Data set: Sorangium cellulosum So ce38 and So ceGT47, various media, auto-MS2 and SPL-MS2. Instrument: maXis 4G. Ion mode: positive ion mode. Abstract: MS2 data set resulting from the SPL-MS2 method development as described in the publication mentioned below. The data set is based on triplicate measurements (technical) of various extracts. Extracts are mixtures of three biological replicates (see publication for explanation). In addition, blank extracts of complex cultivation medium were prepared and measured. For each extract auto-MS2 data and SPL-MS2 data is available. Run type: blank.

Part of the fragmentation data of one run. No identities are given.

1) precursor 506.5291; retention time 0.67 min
m/z (Th)  intensity
-------------------
239.106   1000
268.104   958
241.103   130
269.108   69
240.112   50

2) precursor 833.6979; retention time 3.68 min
m/z (Th)  intensity
-------------------
255.066   1000
417.117   174
256.069   161
418.120   39

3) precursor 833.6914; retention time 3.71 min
m/z (Th)  intensity
-------------------
255.066   1000
256.069   295
417.116   227
418.120   125
253.049   49

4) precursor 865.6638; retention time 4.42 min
m/z (Th)  intensity
-------------------
271.061   1000
272.064   146
433.112   142
434.115   28

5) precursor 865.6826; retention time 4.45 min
m/z (Th)  intensity
-------------------
271.060   1000
433.112   172
272.063   156
434.115   38
273.064   26

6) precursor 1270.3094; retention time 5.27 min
m/z (Th)  intensity
-------------------
439.356   1000
457.366   552
421.345   485
440.358   276
422.348   205
321.081   199
458.369   187
615.386   187
295.103   169
259.082   163
597.376   152
325.113   141
339.091   138
651.412   113
571.399   108
291.073   96
633.401   82
441.364   76
423.362   75
241.071   73
501.141   72
634.398   70
381.312   69
309.080   61
163.060   60
589.405   60
277.092   54
273.061   53

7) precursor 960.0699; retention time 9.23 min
m/z (Th)  intensity
-------------------
423.361   1000
441.371   980
424.364   462
442.375   331
321.082   217
203.179   183
599.394   171
600.397   100
233.191   99
163.060   96
405.350   95
217.195   91
221.190   88
339.092   88
261.223   86
247.207   84
301.251   79
205.161   68
425.369   65
222.195   63
159.031   63
177.043   63
219.176   61
581.378   61
287.237   60
322.080   56
245.190   54
443.377   52

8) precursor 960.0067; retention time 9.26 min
m/z (Th)  intensity
-------------------
441.371   1000
423.361   938
442.375   329
424.364   323
599.394   229
217.196   158
405.350   131
600.396   109
221.190   103
321.081   99
339.090   91
203.180   89
247.205   89
315.267   89
233.191   73
425.370   69
581.380   69
163.061   68
219.175   66
235.204   64
205.160   62
617.405   61
207.174   59
383.331   55
177.039   53
285.061   48
366.325   47
325.112   46

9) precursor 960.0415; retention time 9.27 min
m/z (Th)  intensity
-------------------
441.372   1000
423.360   888
424.363   313
442.376   245
217.195   203
203.180   118
599.391   117
406.354   112
405.348   104
233.192   98
339.091   96
315.268   94
163.059   91
600.395   89
321.081   86
221.190   81
215.177   77
219.174   65
412.363   62
425.367   62
193.160   60
581.379   58
303.068   56
443.379   56
234.192   55
325.113   53
617.399   50
235.205   49

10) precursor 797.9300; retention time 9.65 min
m/z (Th)  intensity
-------------------
423.362   1000
441.372   868
424.365   387
442.374   291
221.191   160
405.350   138
203.179   127
229.194   113
233.190   104
599.389   104
163.060   96
217.195   96
315.269   89
235.207   81
245.193   78
207.174   77
383.331   75
215.178   73
247.206   71
443.377   68
205.201   66
425.374   66
159.026   62
219.175   60
411.360   58
189.164   56
275.236   55
365.321   55

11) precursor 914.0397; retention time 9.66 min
m/z (Th)  intensity
-------------------
441.372   1000
423.361   948
442.375   361
424.364   343
247.206   152
599.393   135
233.190   106
221.190   100
217.196   100
305.086   96
405.350   95
203.180   92
215.180   90
600.395   86
205.159   79
383.331   79
443.378   78
279.108   77
229.194   76
207.175   62
315.269   59
425.366   57
201.165   54
189.164   53
225.075   51
323.097   51
273.060   48
261.097   46

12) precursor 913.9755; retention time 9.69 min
m/z (Th)  intensity
-------------------
423.362   1000
441.372   930
442.375   305
424.365   274
599.392   129
247.206   112
221.191   105
405.351   105
305.087   90
233.191   78
217.196   78
203.180   77
225.076   70
279.108   69
315.267   66
383.330   62
600.397   61
219.175   60
425.369   52
207.175   46
229.195   45
243.087   42
365.320   42
287.076   41
443.380   39
406.355   37
215.180   37
581.380   36

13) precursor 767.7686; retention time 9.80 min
m/z (Th)  intensity
-------------------
423.363   1000
441.371   641
442.375   295
424.364   221
233.192   143
273.064   143
217.194   139
383.329   127
221.191   118
203.180   100
219.176   97
255.206   97
201.164   92
599.395   90
222.197   89
177.168   85
205.159   81
189.163   79
243.210   77
247.206   75
165.129   70
283.242   70
215.179   67
412.367   67
191.181   65
443.378   64
207.173   62
329.285   60

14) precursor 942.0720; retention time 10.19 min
m/z (Th)  intensity
-------------------
439.356   1000
421.347   403
440.360   302
245.192   264
422.349   224
441.364   122
323.095   100
597.374   97
381.313   87
409.345   77
313.252   75
219.174   73
220.179   66
259.204   66
423.352   63
661.247   60
246.190   58
231.174   55
327.265   55
598.382   55
403.335   54
205.159   52
305.086   50
207.176   48
257.192   48
439.410   48

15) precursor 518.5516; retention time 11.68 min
m/z (Th)  intensity
-------------------
184.073   1000
500.315   146
258.109   86
335.256   82
166.061   69
185.079   56
501.316   43

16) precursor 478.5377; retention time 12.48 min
m/z (Th)  intensity
-------------------
337.273   1000
306.279   265
338.277   228
307.284   154
339.276   49
263.239   47
216.063   43

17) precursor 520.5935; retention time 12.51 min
m/z (Th)  intensity
-------------------
184.074   1000
258.110   140
502.328   119
337.273   83
185.076   51
503.330   41
338.277   23

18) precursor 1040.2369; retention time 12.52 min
m/z (Th)  intensity
-------------------
520.339   1000
521.342   365
184.073   84
522.343   56
502.327   44

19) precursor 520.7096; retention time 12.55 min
m/z (Th)  intensity
-------------------
184.074   1000
502.327   166
258.111   122
337.273   104
185.076   52
503.330   49
338.276   41

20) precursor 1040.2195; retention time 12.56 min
m/z (Th)  intensity
-------------------
520.339   1000
521.341   347
184.074   100
522.344   43
502.328   31

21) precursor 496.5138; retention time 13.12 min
m/z (Th)  intensity
-------------------
184.074   1000
258.108   117
313.275   108
478.327   108
185.077   74
314.278   50
479.331   36

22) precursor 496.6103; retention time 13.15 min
m/z (Th)  intensity
-------------------
184.074   1000
258.111   165
478.328   124
313.274   117
479.332   41
185.079   40
181.026   31
314.281   31
419.256   27
166.058   21
240.099   21

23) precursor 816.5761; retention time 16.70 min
m/z (Th)  intensity
-------------------
184.073   1000
816.576   256

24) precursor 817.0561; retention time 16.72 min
m/z (Th)  intensity
-------------------
184.074   1000
185.074   73
554.345   55

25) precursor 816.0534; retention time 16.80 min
m/z (Th)  intensity
-------------------
184.073   1000
185.078   62
796.546   51

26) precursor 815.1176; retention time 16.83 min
m/z (Th)  intensity
-------------------
184.074   1000
796.555   65
185.075   46
536.333   30
165.822   29
518.322   25

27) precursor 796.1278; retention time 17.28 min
m/z (Th)  intensity
-------------------
184.074   1000
778.540   122
794.533   103
779.549   87
185.077   72

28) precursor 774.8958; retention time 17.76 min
m/z (Th)  intensity
-------------------
270.243   1000
271.247   272
288.252   187
252.232   144
440.370   142
441.375   121
253.215   91
458.382   80
459.385   76
289.262   61
184.070   60
628.514   53

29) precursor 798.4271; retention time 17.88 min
m/z (Th)  intensity
-------------------
184.074   1000
780.553   249
796.548   142
185.076   96
781.555   93
782.556   58
186.073   38

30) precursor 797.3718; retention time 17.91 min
m/z (Th)  intensity
-------------------
184.074   1000
780.547   108
781.557   53
185.076   48

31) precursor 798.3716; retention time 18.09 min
m/z (Th)  intensity
-------------------
184.073   1000
780.554   225
781.551   181
185.078   106
796.547   51
184.111   49

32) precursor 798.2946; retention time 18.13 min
m/z (Th)  intensity
-------------------
184.073   1000
780.551   268
781.552   212
185.077   81
782.560   59

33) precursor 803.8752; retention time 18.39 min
m/z (Th)  intensity
-------------------
413.265   1000
414.269   259
301.141   116
184.070   55

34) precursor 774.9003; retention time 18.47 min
m/z (Th)  intensity
-------------------
184.074   1000
756.550   322
757.556   126
185.077   60
440.374   39

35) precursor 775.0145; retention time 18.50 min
m/z (Th)  intensity
-------------------
184.074   1000
756.552   213
757.558   167
185.076   78
758.564   47

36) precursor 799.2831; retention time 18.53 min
m/z (Th)  intensity
-------------------
184.074   1000
782.568   62
185.076   34
783.566   28
796.541   20

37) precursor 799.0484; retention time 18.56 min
m/z (Th)  intensity
-------------------
184.074   1000
185.077   80
782.566   21

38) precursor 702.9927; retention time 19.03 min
m/z (Th)  intensity
-------------------
355.069   1000
371.100   341
341.017   281
281.052   222
356.069   213
429.085   211
223.064   197
299.062   189
297.081   147
359.027   143
372.103   134
266.998   126
358.067   116
357.067   108
285.009   96
431.082   93
360.028   87
224.063   73
445.116   70
430.088   67
343.012   60
300.065   59
342.021   54
432.086   48

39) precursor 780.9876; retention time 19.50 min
m/z (Th)  intensity
-------------------
184.074   1000
185.077   78

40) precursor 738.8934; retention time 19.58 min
m/z (Th)  intensity
-------------------
597.486   1000
598.490   531
599.494   170
263.236   99
335.258   95
337.272   94
261.220   70
264.238   64
262.224   62
304.265   62
338.276   54
476.274   46

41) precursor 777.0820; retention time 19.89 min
m/z (Th)  intensity
-------------------
355.069   1000
371.100   422
299.060   344
281.050   299
356.069   291
372.102   255
341.016   244
357.066   221
223.064   203
359.028   165
429.087   157
297.082   152
266.998   139
360.029   129
342.019   97
300.065   88
430.085   83
445.120   80
283.048   65
282.052   64
549.479   62
507.438   59
301.058   57
285.007   56
358.068   56
508.443   56
431.082   54
373.100   51

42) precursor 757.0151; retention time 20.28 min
m/z (Th)  intensity
-------------------
184.074   1000
185.077   104
186.080   43

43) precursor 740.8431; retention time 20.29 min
m/z (Th)  intensity
-------------------
599.501   1000
600.504   455
263.237   231
337.273   224
601.509   134
306.277   115
221.190   47
245.226   47
264.240   44

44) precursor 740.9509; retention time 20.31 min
m/z (Th)  intensity
-------------------
599.501   1000
600.504   386
263.236   150
601.508   104
306.279   89
337.272   73
245.224   41
207.176   37
307.281   37
264.242   24
319.261   21

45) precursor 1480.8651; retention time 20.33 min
m/z (Th)  intensity
-------------------
599.500   1000
740.520   778
741.523   416
600.505   300
742.529   102
601.510   47
663.456   43
743.529   27
338.274   25

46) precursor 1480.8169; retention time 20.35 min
m/z (Th)  intensity
-------------------
599.502   1000
740.522   917
741.523   444
600.505   313
742.526   95
601.511   88
306.280   87
478.291   63
664.451   51
663.453   33

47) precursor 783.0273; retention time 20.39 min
m/z (Th)  intensity
-------------------
184.074   1000
185.078   76
507.439   20

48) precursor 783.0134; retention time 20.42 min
m/z (Th)  intensity
-------------------
184.074   1000
185.077   42
738.992   35
520.343   28
